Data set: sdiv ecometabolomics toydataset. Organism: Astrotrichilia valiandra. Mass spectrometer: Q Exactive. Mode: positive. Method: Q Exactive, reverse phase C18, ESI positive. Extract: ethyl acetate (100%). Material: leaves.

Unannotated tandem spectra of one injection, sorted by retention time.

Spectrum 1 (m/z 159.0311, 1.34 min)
55.9354 21
61.0116 2
63.0074 2
63.9986 4
65.9945 4
72.9379 5
76.9338 1
76.9990 2
79.0220 100
81.0178 95
86.0043 4
88.9689 2
89.9405 2
90.9484 5
107.0004 9
107.9509 3
107.9981 3
108.9967 2
116.0056 26
117.0033 7
117.9598 3
118.0020 5
125.0108 2
125.9613 3
128.9510 19
135.9454 9
146.9613 10
153.9562 6

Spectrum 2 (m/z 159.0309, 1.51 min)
55.9353 44
63.0074 2
63.9986 4
65.9945 3
71.9301 2
72.9379 13
73.9458 3
76.9990 2
79.0220 99
81.0177 100
86.0042 5
88.9690 7
89.9404 4
90.9484 8
105.9354 3
107.0004 18
107.9508 5
107.9981 5
116.0056 45
117.0033 11
117.9599 4
118.0018 5
125.0103 4
125.9610 5
128.9509 39
135.9454 18
146.9613 19
153.9559 11

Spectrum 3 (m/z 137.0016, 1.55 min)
56.9656 3
62.0193 1
76.9990 20
78.0141 2
79.0219 3
86.0043 46
95.0094 10
95.0860 1
97.9954 2
99.9902 1
107.0004 46
107.9900 2
108.9945 3
109.0656 1
110.9966 1
116.0056 100
120.0018 3
125.0107 7

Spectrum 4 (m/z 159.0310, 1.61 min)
55.9354 65
63.9986 6
65.9942 3
72.9380 17
73.9457 5
76.9337 3
79.0220 100
81.0177 98
86.0043 7
88.9691 8
89.9404 6
90.9483 14
107.0004 24
107.9509 10
107.9980 5
108.9966 3
113.9641 3
114.9718 4
116.0056 57
117.0031 8
117.9600 5
118.0018 5
125.0105 5
125.9612 8
128.9509 56
135.9454 29
146.9614 32
153.9560 18

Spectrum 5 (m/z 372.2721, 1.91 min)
57.0059 4
95.0492 5
99.0439 10
107.0853 7
109.0642 6
123.0802 9
127.0746 8
131.0849 7
132.9885 6
133.1000 6
133.1307 5
135.0796 12
149.0953 7
151.0745 5
191.1051 9
209.1158 100
267.1179 5
273.1834 10
287.0511 5
291.1936 31
372.2728 23

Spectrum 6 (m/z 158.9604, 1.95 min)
55.9350 100
70.9582 3
71.9295 5
72.9375 30
73.9452 6
76.9333 6
79.0215 80
81.0173 77
86.0037 4
88.9686 11
89.9400 12
90.9477 22
105.9343 5
106.9997 16
107.9501 14
107.9975 7
113.9631 5
114.9710 7
116.0049 45
117.0025 13
117.9342 7
117.9590 12
125.9605 14
128.9501 91
135.9446 43
135.9694 4
146.9605 47
153.9550 27

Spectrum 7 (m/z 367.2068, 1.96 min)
62.9887 1
80.0231 2
111.0413 10
123.0408 4
135.0786 2
167.0671 4
168.0758 2
177.0885 2
195.0996 2
222.1218 2
233.1138 3
238.8950 2
251.1238 100
252.1312 3
279.1546 9
317.1714 3
335.1804 49
349.1979 8
350.2005 3
367.2070 98

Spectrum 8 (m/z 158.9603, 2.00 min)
55.9350 100
63.9980 4
71.9296 5
72.9374 25
73.9453 6
76.9332 4
79.0214 70
81.0172 71
86.0037 5
88.9685 13
89.9399 10
90.9477 21
105.9342 5
106.9995 15
107.9501 13
107.9975 4
108.9579 3
114.9712 8
116.0048 41
117.0023 12
117.9341 5
117.9590 10
125.0096 4
125.9602 12
128.9500 82
135.9444 39
146.9604 44
153.9549 26

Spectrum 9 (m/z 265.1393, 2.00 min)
55.9348 3
61.0110 7
62.0189 36
71.9295 3
72.9372 2
81.0699 2
87.9064 2
90.9476 3
109.1009 2
118.9242 2
120.0538 3
134.9184 2
143.1165 2
149.0566 15
151.9572 2
161.0951 2
161.9418 2
177.0878 2
179.9526 7
189.0873 3
191.1033 3
200.9513 2
205.1197 3
223.9423 25
233.1132 100
247.1301 7
248.1358 3
265.1395 32

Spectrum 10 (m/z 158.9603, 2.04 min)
55.9350 100
71.9296 6
72.9375 26
73.9450 5
76.9333 7
76.9986 4
79.0215 82
81.0172 77
86.0037 8
88.9685 15
89.9400 10
90.9478 23
105.9345 5
106.9998 23
107.9501 15
107.9976 7
114.9711 6
116.0049 57
117.0025 14
117.9345 5
117.9588 11
125.9603 12
128.9501 87
131.0847 4
135.9445 39
135.9695 4
146.9604 42
153.9549 26

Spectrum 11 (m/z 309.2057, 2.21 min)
55.0551 12
67.0550 31
69.0706 16
71.0497 26
79.0548 35
81.0704 100
91.0546 15
93.0703 46
95.0496 40
95.0857 14
99.0444 13
99.0808 32
105.0700 28
107.0856 49
109.0653 48
119.0854 24
121.1015 26
123.0807 15
125.0963 26
131.0855 14
133.1013 15
147.1169 15
149.0963 14
161.0959 28
171.1167 13
273.1843 42
291.1964 76
309.2036 64

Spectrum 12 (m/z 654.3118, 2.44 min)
55.0552 47
83.0499 100
123.0805 6
149.0965 5
179.1059 5
197.1168 8
291.1381 4
293.1527 7
309.1491 5
321.1493 5
323.1640 6
349.1434 6
351.1603 5
365.7293 4
369.1670 5
381.1694 5
405.1684 7
409.1638 7
441.1898 17
459.1996 6
473.2166 16
483.1987 6
501.2121 45
506.1530 5
519.2234 38
573.2679 8
601.2614 15
619.2743 77

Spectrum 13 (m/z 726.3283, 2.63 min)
55.0552 31
83.0498 100
155.0703 1
173.0965 7
187.1120 3
197.1181 1
201.0914 7
215.1073 7
237.1271 2
243.1014 3
251.1416 2
275.1272 5
279.1370 1
283.1690 1
293.1547 1
311.1649 6
325.1808 2
353.1750 3
357.2065 4
385.2016 3
403.2103 12
457.2594 4
485.2534 37
501.2449 1
513.2123 1
613.2652 1
631.2722 1

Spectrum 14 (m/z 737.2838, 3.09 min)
55.0552 30
63.9986 4
79.0220 100
83.0499 94
113.0600 4
155.0700 16
163.0757 8
333.1475 4
357.1494 4
375.1603 8
393.1689 5
403.1537 13
421.1651 16
431.1485 5
435.1804 4
439.1739 9
449.1599 14
453.1911 45
457.1841 5
463.1757 5
467.1713 11
471.2028 14
481.1851 24
499.1979 10
513.2120 28
541.2083 13
559.2215 23
613.2650 14

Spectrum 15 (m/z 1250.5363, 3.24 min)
123.0806 9
149.0965 5
163.0752 8
267.1385 8
295.1327 5
309.1481 5
333.1476 10
347.1655 8
351.1586 9
361.1437 11
375.1582 10
389.1388 9
393.1693 11
403.1543 14
421.1666 21
435.1799 9
439.1751 14
449.1569 9
453.1907 12
467.1705 19
471.2003 10
481.1844 24
499.1965 88
517.2065 100
567.2203 9
599.2469 39
617.2589 93
634.2859 72

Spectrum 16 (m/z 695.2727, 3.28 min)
55.0552 36
79.0220 79
83.0499 100
197.1175 3
295.1323 3
333.1486 3
361.1425 3
375.1592 3
379.1534 3
385.1415 3
393.1707 3
403.1545 13
407.1484 7
421.1657 16
431.1486 3
435.1771 3
439.1773 11
449.1597 9
453.1895 6
463.1778 8
467.1701 9
471.2033 3
481.1837 20
485.1824 9
499.1961 42
517.2071 21
599.2489 6
617.2557 3

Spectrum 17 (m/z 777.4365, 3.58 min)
161.0577 7
177.0883 2
189.0894 2
207.0986 2
245.1137 11
259.1299 2
261.1445 2
263.1253 2
273.1467 5
275.1261 1
277.1405 2
327.1584 2
329.1715 14
343.1884 2
345.1674 3
357.2072 2
361.1992 2
394.3546 1
411.2152 1
413.2298 3
429.2254 7
513.2836 2
527.2991 2
545.3026 3
561.2984 5
645.3550 7
733.1179 2
777.4364 100

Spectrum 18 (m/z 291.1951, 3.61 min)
67.0549 36
79.0548 36
81.0706 61
83.0497 33
91.0546 40
93.0704 72
95.0497 52
95.0861 55
97.0650 27
99.0446 47
105.0700 59
107.0860 74
109.0650 44
109.1014 37
119.0857 67
121.1013 29
125.0961 33
131.0858 57
133.1010 52
135.0804 52
145.1011 36
149.0966 41
157.1014 49
159.1168 29
171.1166 34
215.1430 28
273.1839 62
291.1945 100

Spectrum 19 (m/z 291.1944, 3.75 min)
67.0549 27
79.0547 29
81.0704 38
83.0496 25
85.0652 20
91.0545 28
93.0702 54
95.0493 27
95.0857 40
99.0444 23
105.0701 47
107.0855 58
109.0647 23
119.0855 35
121.1011 36
123.0803 27
125.0962 30
131.0854 35
133.1004 39
135.0799 37
145.1007 34
149.0959 22
157.1013 32
163.1112 30
171.1161 23
173.1325 23
273.1840 42
291.1937 100

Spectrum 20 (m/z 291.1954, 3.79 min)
67.0549 26
79.0550 34
81.0707 51
83.0499 31
91.0548 34
93.0706 59
95.0497 37
95.0860 33
99.0446 49
105.0704 60
107.0861 57
109.0651 39
109.1017 26
119.0859 48
121.1014 34
123.0808 37
125.0960 37
131.0857 42
133.1011 37
135.0808 30
145.1016 45
149.0962 34
157.1016 37
161.0965 24
197.1326 25
215.1431 26
273.1848 58
291.1945 100

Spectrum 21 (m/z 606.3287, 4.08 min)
55.0553 33
83.0500 100
93.0705 1
157.1019 2
189.0912 1
211.1123 2
239.1435 1
245.1186 3
263.1441 3
267.1388 4
271.1329 1
281.1540 4
295.1325 2
309.1490 2
313.1794 2
327.1606 2
341.1758 3
369.1698 3
373.2011 3
383.1854 1
401.1958 13
419.2061 5
473.2543 1
483.2388 3
501.1752 1
501.2488 44
546.3066 6
606.3284 26

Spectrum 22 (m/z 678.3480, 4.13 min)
55.0554 31
83.0502 100
97.0655 2
119.0864 2
147.1183 2
173.0969 12
178.1016 2
183.9299 2
197.1190 2
201.0921 9
213.1892 2
215.1079 12
237.1283 4
275.1277 3
279.1396 3
283.1703 3
293.1530 4
311.1654 4
325.1789 4
357.2089 4
385.2025 4
403.2125 18
457.2580 8
485.2545 51
678.3496 46

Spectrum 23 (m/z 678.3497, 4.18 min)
55.0552 30
83.0499 100
107.0857 2
119.0859 3
147.0803 2
173.0958 13
187.1112 6
197.1175 2
201.0908 9
215.1064 14
223.1485 2
243.1012 3
251.1435 3
265.1592 2
275.1283 7
279.1376 2
297.1822 2
311.1646 7
325.1795 5
357.2075 3
385.2018 9
403.2113 21
455.2045 2
457.2574 10
485.2527 56
503.2636 2
666.4798 2
678.3470 56

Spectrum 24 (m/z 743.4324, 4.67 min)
103.0384 7
119.1281 7
231.8129 7
484.6618 8
743.4304 100

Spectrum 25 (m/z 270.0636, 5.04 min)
90.8945 3
104.9853 5
116.9848 56
131.0005 20
143.0005 16
158.9952 44
173.0106 14
174.9902 21
177.0065 6
189.0064 8
227.9769 5
247.0475 100
265.0585 51

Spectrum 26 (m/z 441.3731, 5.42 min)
67.0550 19
69.0706 19
81.0706 52
93.0706 41
95.0862 99
105.0707 30
107.0861 70
109.1017 86
119.0859 49
121.1014 67
123.1170 39
133.1011 45
135.1169 66
147.1174 38
149.1329 35
159.1171 29
161.1325 43
163.1482 28
173.1326 27
175.1483 29
177.1639 22
189.1642 38
201.1640 24
203.1796 36
207.1748 26
215.1797 30
229.1956 24
423.3646 100

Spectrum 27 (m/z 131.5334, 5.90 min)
78.9995 5
88.0049 100
97.0100 42
100.0150 1
106.0153 2
111.0206 2
115.9644 14
116.9723 5

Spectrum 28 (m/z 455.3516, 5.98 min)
67.0551 4
69.0708 5
81.0707 8
93.0706 5
95.0862 18
107.0862 8
109.1017 8
119.0856 7
133.1017 6
135.1174 7
151.9922 6
185.1324 6
187.1484 5
191.1456 4
217.1590 8
231.1738 7
285.9399 5
343.9228 4
347.6778 5
397.1900 4
437.3423 42
455.3575 100

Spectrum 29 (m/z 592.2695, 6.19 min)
121.8624 2
394.4872 2
433.2441 4
459.2177 45
460.2273 12
461.2393 10
504.2560 3
519.2405 5
533.2554 32
592.2698 100

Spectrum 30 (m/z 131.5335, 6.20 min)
78.9995 5
88.0049 100
97.0100 41
100.0147 2
106.0152 1
111.0204 2
115.9643 15
116.9723 5

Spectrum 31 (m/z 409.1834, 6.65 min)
55.0354 2
55.0550 4
57.0708 67
59.0505 2
59.9912 18
69.0709 2
71.0864 5
81.0705 3
85.1019 4
89.0426 3
95.0865 3
100.9802 2
112.9332 2
116.0532 57
123.1030 2
147.1167 2
151.0749 5
165.0915 3
172.1153 100
177.0906 3
191.1074 3
195.1031 2
204.0871 16

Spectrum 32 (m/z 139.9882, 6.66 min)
57.0459 5
57.9359 17
74.0975 12
91.9731 1
98.9622 4
99.0561 29
114.0899 1
116.9726 100
139.9883 4

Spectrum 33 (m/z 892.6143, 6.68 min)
119.0492 5
147.0443 100
202.9062 4
332.0849 4
478.2688 4
629.4041 5
795.5333 17
892.6065 22

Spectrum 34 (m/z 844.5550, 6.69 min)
69.0708 3
81.0706 4
91.0548 5
91.9788 4
102.0526 2
107.0859 3
119.0496 13
119.0860 2
133.1023 2
147.0441 100
275.2000 2
475.3056 3
523.4025 2
809.5178 28

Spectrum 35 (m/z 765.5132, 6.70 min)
73.9514 2
93.1021 2
138.0290 6
211.0588 7
235.1315 9
337.2363 4
351.2080 2
360.2482 2
377.4525 2
393.2624 11
465.2855 6
565.3751 2
577.3718 30
715.4678 2
765.5127 100

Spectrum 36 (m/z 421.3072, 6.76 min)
67.0548 3
178.0994 2
202.7878 2
403.3556 13
421.3063 100

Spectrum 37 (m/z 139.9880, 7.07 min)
57.0457 18
57.9357 17
74.0974 27
99.0560 87
116.9724 100

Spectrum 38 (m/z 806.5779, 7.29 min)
81.0708 1
91.0550 2
119.0496 10
147.0444 100
371.2798 1
475.3041 3
517.3175 2
771.5416 17

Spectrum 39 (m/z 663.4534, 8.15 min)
57.0709 33
139.0212 2
164.8347 2
251.0470 4
327.0784 65
383.1413 56
439.2037 60
495.2664 100
551.3295 28
607.3918 49
619.6046 2
663.4545 53

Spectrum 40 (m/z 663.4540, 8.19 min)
57.0709 24
68.0327 1
68.9189 2
119.0858 2
165.0959 2
251.0472 2
327.0783 51
383.1415 44
439.1435 2
439.2041 54
465.3833 2
495.2668 100
551.3292 38
568.2832 2
607.3917 67
663.4543 74

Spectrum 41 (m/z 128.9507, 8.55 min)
55.9354 8
62.0195 100
63.0228 4
64.0152 4
69.9348 3
71.9303 16
72.9381 7
77.0020 14
79.0221 19
85.0077 7
86.0072 61
87.0562 5
87.0674 3
87.9453 6
90.9485 3
95.0121 3
96.9942 5
97.9867 6
105.9555 3
105.9996 12
108.0010 3
111.9691 9
112.1005 4
112.9567 4
113.9643 8
117.0063 4
123.9660 3
128.9511 10

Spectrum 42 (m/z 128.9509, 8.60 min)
55.9354 6
62.0194 100
63.0228 3
64.0153 4
69.9349 4
70.9426 2
71.9302 16
72.9379 8
77.0018 6
79.0220 17
86.0071 28
87.0558 3
87.9452 6
88.9814 3
90.9483 3
95.0123 2
96.9948 4
97.9865 6
105.9556 4
105.9996 6
108.0008 2
111.9687 6
112.1002 2
112.9562 4
113.9640 8
117.0063 3
123.9660 2
128.9510 6

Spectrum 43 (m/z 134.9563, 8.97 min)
55.9355 27
56.9433 23
59.0501 5
61.0119 18
62.0195 31
63.9987 3
70.0280 2
70.9587 4
71.9302 13
72.9381 48
74.9539 3
79.0221 100
79.0552 2
88.9530 3
89.9407 2
90.9484 29
91.0549 2
93.0704 3
107.0861 15
114.9867 12
116.9095 3
118.9252 4
120.9408 13
123.9913 3
125.9613 4
134.9563 21
